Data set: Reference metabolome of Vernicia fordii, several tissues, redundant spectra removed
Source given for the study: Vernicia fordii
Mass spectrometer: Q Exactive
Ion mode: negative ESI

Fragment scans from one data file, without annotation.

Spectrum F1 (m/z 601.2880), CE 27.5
strong (>30%): 601.2885 449.2767
medium (5-30%): 169.0138 125.0237 287.2236 123.0080 71.0127 59.0127 151.0032 450.2803

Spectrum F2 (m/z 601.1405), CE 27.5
strong (>30%): 96.9687 78.9580
weak (<5%): 259.0231 601.1423

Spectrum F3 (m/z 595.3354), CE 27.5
strong (>30%): 88.9870
medium (5-30%): 60.9919 89.0234 59.0127
weak (<5%): 61.9872

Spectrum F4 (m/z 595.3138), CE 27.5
strong (>30%): 595.3138 71.0127
medium (5-30%): 101.0235 85.0285 113.0236 73.0284 59.0127 88.9870 161.0451 463.2714

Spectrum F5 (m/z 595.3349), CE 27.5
strong (>30%): 88.9870
medium (5-30%): 60.9919 89.0234

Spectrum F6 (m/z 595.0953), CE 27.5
strong (>30%): 88.9870
medium (5-30%): 60.9919 89.0234

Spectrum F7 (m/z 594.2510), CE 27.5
strong (>30%): 306.0773 143.0456
medium (5-30%): 128.0346 272.0896 74.0237 160.0069 99.0554 210.0884 179.0459 254.0787

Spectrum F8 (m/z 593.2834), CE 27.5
strong (>30%): 533.2615 71.0127 101.0235
medium (5-30%): 59.0126 85.0285 113.0236 534.2647 89.0234 61.9872 161.0452

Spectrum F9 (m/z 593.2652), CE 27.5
strong (>30%): 593.2651 80.9641
medium (5-30%): 79.9563 225.0073 94.9799 61.9872 78.9580 59.0127 71.0128 164.9858

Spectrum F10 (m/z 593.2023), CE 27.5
strong (>30%): 557.2252
medium (5-30%): 169.0139 125.0237 558.2291 211.0248 271.0466 123.0081 151.0031

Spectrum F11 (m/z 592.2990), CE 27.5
strong (>30%): 61.9872

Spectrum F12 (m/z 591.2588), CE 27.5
strong (>30%): 78.9580 61.9872 152.9953 211.1339
medium (5-30%): 207.1025 591.2503 225.1131 109.0651 361.1072 96.9687

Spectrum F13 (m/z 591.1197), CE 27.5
strong (>30%): 96.9592 591.1188
medium (5-30%): 481.1513 439.1080 125.0237 511.1626 169.0138 123.0082 493.1514 79.9564

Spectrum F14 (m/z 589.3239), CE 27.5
strong (>30%): 75.0076

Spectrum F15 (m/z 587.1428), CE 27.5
strong (>30%): 587.1420 169.0139 125.0237
medium (5-30%): 123.0081 435.1309 168.0060 151.0030 525.2382 107.0131 61.9872

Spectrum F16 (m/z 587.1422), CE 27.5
strong (>30%): 587.1425 169.0139 125.0237
medium (5-30%): 123.0080 435.1315 151.0032 107.0129 168.0060 167.0343 425.0892

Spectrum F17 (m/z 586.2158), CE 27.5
strong (>30%): 523.2196
medium (5-30%): 524.2230 169.0139 125.0237 123.0080 151.0032 61.9872

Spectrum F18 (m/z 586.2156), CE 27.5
strong (>30%): 523.2195
medium (5-30%): 169.0138 125.0237 524.2231 151.0030 123.0080 313.0568 314.0608 440.0919 61.9872

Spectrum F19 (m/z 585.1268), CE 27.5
strong (>30%): 169.0138 125.0237 271.0450 585.1256 211.0247 522.2072 313.0574 151.0031
medium (5-30%): 439.0892 272.0497

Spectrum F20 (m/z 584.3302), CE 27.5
strong (>30%): 61.9872

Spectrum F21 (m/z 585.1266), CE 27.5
strong (>30%): 585.1262 125.0237 169.0138 313.0572 439.0888 523.2198 151.0031
medium (5-30%): 271.0641 119.0494 107.0130

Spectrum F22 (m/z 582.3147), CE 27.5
strong (>30%): 61.9872
medium (5-30%): 519.3186

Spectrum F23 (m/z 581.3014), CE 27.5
strong (>30%): 581.3013 80.9641
medium (5-30%): 225.0073 94.9799 164.9859 79.9563 71.0127 152.9856 78.9848 148.9906

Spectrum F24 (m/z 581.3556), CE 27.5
strong (>30%): 359.2809
medium (5-30%): 360.2844 59.0127
weak (<5%): 313.2395 487.1046

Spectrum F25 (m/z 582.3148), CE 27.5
strong (>30%): 61.9872

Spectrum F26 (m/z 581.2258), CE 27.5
strong (>30%): 89.0234 59.0126 71.0127 401.1614 119.0342 101.0235
medium (5-30%): 113.0236 125.0236 179.0556 181.0501

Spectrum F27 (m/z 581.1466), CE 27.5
strong (>30%): 61.9872 435.1093 75.0077 341.0674
medium (5-30%): 189.0190 311.0569 217.0142 177.0190 145.0291 219.0298

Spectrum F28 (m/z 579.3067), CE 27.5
strong (>30%): 61.9872
weak (<5%): 278.2213 277.2178

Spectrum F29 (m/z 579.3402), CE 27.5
strong (>30%): 357.2654
medium (5-30%): 61.9872 358.2688 327.2547 59.0127
weak (<5%): 339.2546 72.9919 125.0239

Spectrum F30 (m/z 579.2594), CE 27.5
strong (>30%): 61.9872 59.0126 78.9580 519.2814
medium (5-30%): 101.0235 71.0128 75.0077 113.0237 151.0032 85.0285

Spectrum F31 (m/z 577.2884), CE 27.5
strong (>30%): 125.0237 271.0618 517.2630 59.0126
medium (5-30%): 289.0723 137.0238 145.0289 415.1772 101.0235 71.0127

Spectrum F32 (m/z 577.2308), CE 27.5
strong (>30%): 125.0237 271.0619 289.0726 137.0238
medium (5-30%): 145.0290 59.0127 517.2594 415.1771 71.0128 149.0239

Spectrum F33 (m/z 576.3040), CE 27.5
strong (>30%): 61.9872

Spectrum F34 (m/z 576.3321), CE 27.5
strong (>30%): 277.2179 502.2954
medium (5-30%): 59.0127 78.9580 80.9641 503.2988 224.0693 278.2213 225.0078
weak (<5%): 94.9799

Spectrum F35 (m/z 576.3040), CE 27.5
strong (>30%): 61.9872

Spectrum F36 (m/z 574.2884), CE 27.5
strong (>30%): 61.9872
weak (<5%): 78.9579

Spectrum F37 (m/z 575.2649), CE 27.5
strong (>30%): 78.9580 152.9953 211.1340 209.1183 61.9872 575.2639 363.1225
medium (5-30%): 347.1272 96.9687 59.0126

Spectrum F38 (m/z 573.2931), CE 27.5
strong (>30%): 513.2712 89.0234 59.0127 71.0127 149.0450 101.0236 61.9872
medium (5-30%): 99.0078 113.0237 73.0284

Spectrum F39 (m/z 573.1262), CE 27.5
strong (>30%): 573.1262 125.0237 169.0138
medium (5-30%): 123.0080 421.1151 107.0129 151.0032 139.0031 168.0061 140.0108

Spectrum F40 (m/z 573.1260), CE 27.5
strong (>30%): 421.1151 169.0139 125.0237
medium (5-30%): 573.1269 123.0080 422.1185 151.0031 107.0130 537.2002
weak (<5%): 447.0732

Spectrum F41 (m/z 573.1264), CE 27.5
strong (>30%): 573.1260 169.0137 125.0237
medium (5-30%): 123.0080 421.1150 168.0060 107.0129 151.0030 139.0029 140.0108

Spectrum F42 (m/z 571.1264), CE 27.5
strong (>30%): 61.9872 419.1146 325.0724 169.0138 190.0270 125.0237
medium (5-30%): 571.1266 189.0191 218.0221 191.0346

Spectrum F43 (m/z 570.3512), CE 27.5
strong (>30%): 61.9872
weak (<5%): 59.0127 125.0240

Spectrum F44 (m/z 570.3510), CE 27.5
strong (>30%): 61.9872

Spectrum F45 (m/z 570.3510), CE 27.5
strong (>30%): 61.9872

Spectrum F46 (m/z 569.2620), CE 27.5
strong (>30%): 569.2614
medium (5-30%): 169.0138 125.0237 123.0080 151.0031 61.9872 59.0126 271.0467
weak (<5%): 107.0130 71.0127

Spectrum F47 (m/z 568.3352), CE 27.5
strong (>30%): 61.9872

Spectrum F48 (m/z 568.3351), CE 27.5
strong (>30%): 61.9872

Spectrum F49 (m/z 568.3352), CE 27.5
strong (>30%): 61.9872

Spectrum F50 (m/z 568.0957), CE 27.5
strong (>30%): 61.9872

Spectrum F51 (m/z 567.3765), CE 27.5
strong (>30%): 61.9872 507.3544
medium (5-30%): 59.0127 71.0127 101.0235 508.3581 85.0284 73.0283
weak (<5%): 113.0237

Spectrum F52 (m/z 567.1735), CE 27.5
strong (>30%): 273.0775 167.0345 567.1725 125.0237 123.0444
medium (5-30%): 119.0494 81.0335 179.0346 274.0809 93.0335

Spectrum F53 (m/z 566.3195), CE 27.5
strong (>30%): 61.9872
medium (5-30%): 59.0127

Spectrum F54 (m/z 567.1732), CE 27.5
strong (>30%): 567.1732 169.0138 125.0237
medium (5-30%): 507.3546 415.1621 61.9872 123.0080 59.0127 151.0031 168.0060

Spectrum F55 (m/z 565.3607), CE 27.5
strong (>30%): 505.3397 59.0127 71.0127 89.0234
medium (5-30%): 101.0235 506.3433 113.0236 119.0343 85.0285 161.0449

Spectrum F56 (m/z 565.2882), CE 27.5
strong (>30%): 505.2669 59.0127 71.0127 89.0234 343.0467
medium (5-30%): 101.0235 125.0237 169.0139 312.9995 328.0233

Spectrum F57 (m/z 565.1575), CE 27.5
strong (>30%): 565.1572 169.0138 125.0237
medium (5-30%): 413.1460 123.0080 107.0130 168.0059 151.0031 59.0126 395.1349

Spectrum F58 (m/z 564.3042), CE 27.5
strong (>30%): 61.9872
medium (5-30%): 59.0127

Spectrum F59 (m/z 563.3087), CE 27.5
strong (>30%): 503.2860 59.0127 101.0235 71.0127
medium (5-30%): 357.2291 61.9872 504.2905 85.0284 113.0235 73.0284

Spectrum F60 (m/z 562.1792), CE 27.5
strong (>30%): 499.1835
medium (5-30%): 169.0139 125.0237 123.0081 500.1870 151.0032 61.9872 301.0005 71.0126
weak (<5%): 96.9591
